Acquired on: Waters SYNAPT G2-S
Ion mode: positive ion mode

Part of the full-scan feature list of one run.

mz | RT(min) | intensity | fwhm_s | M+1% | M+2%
413.261 | 1.01 | 1.0e2 | 2 | - | -
84.995 | 1.01 | 9.5e1 | 2 | - | -
800.103 | 1.01 | 2.4e2 | 3 | - | -
122.060 | 1.01 | 1.0e2 | 6 | - | -
798.089 | 1.02 | 3.2e2 | 1 | - | -
817.104 | 1.02 | 3.0e2 | 3 | - | -
309.109 | 1.02 | 2.8e2 | 3 | - | -
429.036 | 1.02 | 2.5e2 | 6 | - | -
814.080 | 1.02 | 7.5e1 | 3 | - | -
820.069 | 1.03 | 1.4e2 | 3 | - | -
798.106 | 1.03 | 1.9e2 | 6 | - | -
152.057 | 1.03 | 1.7e2 | 5 | - | -
175.052 | 1.03 | 9.3e1 | 2 | - | -
171.150 | 1.04 | 2.7e2 | 2 | - | -
280.097 | 1.04 | 3.8e2 | 4 | - | -
256.963 | 1.04 | 3.2e2 | 2 | - | -
410.024 | 1.04 | 3.0e2 | 5 | - | -
125.026 | 1.04 | 1.8e2 | 3 | - | -
140.002 | 1.04 | 1.8e2 | 7 | - | -
102.968 | 1.04 | 1.0e2 | 7 | - | -
170.096 | 1.05 | 2.0e2 | 2 | - | -
159.057 | 1.05 | 1.2e2 | 8 | - | -
529.982 | 1.06 | 1.8e2 | 7 | - | -
101.008 | 1.06 | 1.3e2 | 4 | - | -
391.555 | 1.06 | 2.9e2 | 2 | - | -
759.226 | 1.07 | 9.6e1 | 3 | - | -
210.110 | 1.07 | 8.6e1 | 4 | - | -
177.946 | 1.07 | 8.5e1 | 5 | - | -
782.107 | 1.09 | 1.4e2 | 3 | - | -
219.059 | 1.09 | 1.0e2 | 5 | - | -
293.107 | 1.09 | 7.5e1 | 3 | - | -
202.107 | 1.10 | 1.2e2 | 6 | - | -
391.557 | 1.12 | 3.3e2 | 1 | - | -
838.085 | 1.12 | 1.8e2 | 2 | - | -
126.077 | 1.12 | 1.6e2 | 3 | - | -
152.057 | 1.12 | 1.4e2 | 3 | - | -
768.120 | 1.13 | 3.5e2 | 6 | - | -
183.112 | 1.13 | 3.6e2 | 3 | - | -
817.100 | 1.14 | 1.6e2 | 6 | - | -
385.060 | 1.14 | 1.6e2 | 2 | - | -
219.057 | 1.14 | 1.0e2 | 2 | - | -
341.096 | 1.15 | 1.9e2 | 2 | - | -
798.092 | 1.15 | 1.9e2 | 5 | - | -
177.127 | 1.15 | 1.6e2 | 7 | - | -
768.108 | 1.15 | 2.4e2 | 1 | - | -
111.092 | 1.15 | 2.9e2 | 3 | - | -
365.106 | 1.15 | 2.6e2 | 2 | - | -
197.128 | 1.16 | 2.5e2 | 3 | - | -
438.833 | 1.16 | 1.7e2 | 2 | - | -
429.037 | 1.16 | 2.8e2 | 1 | - | -
199.180 | 1.16 | 1.5e2 | 3 | - | -
800.111 | 1.16 | 1.0e2 | 1 | - | -
133.065 | 1.16 | 1.1e2 | 1 | - | -
380.874 | 1.16 | 1.4e2 | 2 | - | -
262.976 | 1.16 | 1.3e2 | 1 | - | -
274.911 | 1.17 | 2.0e2 | 1 | - | -
413.268 | 1.17 | 1.9e2 | 1 | - | -
187.126 | 1.17 | 1.8e2 | 4 | - | -
782.094 | 1.17 | 1.7e2 | 2 | - | -
164.921 | 1.17 | 2.1e2 | 2 | - | -
340.879 | 1.17 | 2.8e2 | 2 | - | -
301.073 | 1.17 | 2.3e2 | 4 | - | -
332.865 | 1.17 | 8.6e1 | 2 | - | -
170.128 | 1.18 | 2.5e2 | 2 | - | -
302.972 | 1.18 | 1.4e2 | 2 | - | -
274.907 | 1.18 | 2.9e2 | 1 | - | -
62.982 | 1.18 | 2.2e2 | 1 | - | -
157.042 | 1.18 | 3.1e2 | 1 | - | -
186.910 | 1.18 | 2.1e2 | 2 | - | -
482.810 | 1.18 | 1.3e2 | 1 | - | -
446.848 | 1.19 | 2.6e2 | 2 | - | -
316.918 | 1.19 | 2.6e2 | 2 | - | -
234.918 | 1.19 | 1.8e2 | 2 | - | -
446.841 | 1.19 | 3.0e2 | 2 | - | -
203.053 | 1.19 | 2.1e2 | 2 | - | -
450.017 | 1.19 | 1.7e2 | 2 | - | -
84.964 | 1.19 | 1.4e2 | 2 | - | -
262.981 | 1.20 | 3.2e2 | 3 | - | -
164.930 | 1.20 | 2.9e2 | 2 | - | -
226.905 | 1.20 | 1.1e2 | 3 | - | -
471.998 | 1.20 | 1.0e2 | 1 | - | -
268.997 | 1.20 | 2.3e2 | 1 | - | -
314.901 | 1.20 | 1.6e2 | 3 | - | -
429.045 | 1.20 | 1.2e2 | 1 | - | -
292.958 | 1.20 | 1.0e2 | 2 | - | -
140.093 | 1.20 | 1.2e2 | 3 | - | -
140.001 | 1.21 | 2.8e2 | 3 | - | -
302.969 | 1.21 | 1.6e2 | 2 | - | -
365.108 | 1.21 | 1.4e2 | 1 | - | -
552.807 | 1.21 | 1.2e2 | 1 | - | -
125.024 | 1.22 | 1.5e2 | 3 | - | -
175.053 | 1.22 | 1.1e2 | 1 | - | -
222.112 | 1.22 | 1.0e2 | 1 | - | -
274.909 | 1.22 | 2.8e2 | 1 | - | -
111.091 | 1.22 | 2.6e2 | 1 | - | -
202.921 | 1.22 | 1.6e2 | 2 | - | -
800.107 | 1.22 | 1.1e2 | 1 | - | -
301.077 | 1.22 | 2.4e2 | 1 | - | -
308.883 | 1.23 | 2.9e2 | 1 | - | -
177.128 | 1.23 | 1.5e2 | 4 | - | -
